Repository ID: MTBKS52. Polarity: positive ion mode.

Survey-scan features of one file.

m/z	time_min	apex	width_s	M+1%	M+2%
828.727	0.71	3.0e1	3	-	-
814.736	0.71	2.8e1	3	-	-
787.726	0.71	2.7e1	4	-	-
233.919	0.71	2.4e1	4	-	-
925.729	0.71	1.6e1	3	-	-
700.746	0.72	9.0e1	4	-	-
525.871	0.72	7.7e1	4	-	-
496.873	0.72	7.6e1	4	-	-
386.897	0.72	7.0e1	3	-	-
296.932	0.72	6.9e1	4	-	-
756.777	0.72	6.2e1	3	-	-
451.874	0.72	5.5e1	3	-	-
758.766	0.72	3.7e1	3	-	-
783.766	0.72	3.6e1	4	-	-
117.949	0.72	3.1e1	4	-	-
842.768	0.72	3.1e1	4	-	-
110.266	0.72	2.8e1	2	-	-
423.932	0.72	2.2e1	4	-	-
398.813	0.72	1.7e1	4	-	-
255.934	0.73	8.6e1	4	-	-
555.816	0.73	7.5e1	4	-	-
100.031	0.73	5.7e1	5	-	-
133.002	0.73	4.1e1	4	-	-
569.798	0.73	3.0e1	4	-	-
267.916	0.73	2.1e1	4	-	-
297.929	0.74	3.7e1	4	-	-
368.860	0.74	2.0e1	4	-	-
190.911	0.78	8.9e1	3	-	-
448.734	0.84	5.8e1	3	-	-
305.125	0.85	8.8e1	4	-	-
322.952	0.85	2.9e1	4	-	-
285.003	0.85	4.1e1	3	-	-
252.966	0.86	6.8e1	3	-	-
247.050	0.87	3.5e1	3	-	-
264.011	0.91	8.7e1	3	-	-
193.065	0.91	4.8e1	2	-	-
163.059	0.93	8.9e1	3	-	-
247.038	0.93	8.5e1	6	-	-
696.167	0.93	6.3e1	3	-	-
432.145	0.93	6.2e1	3	-	-
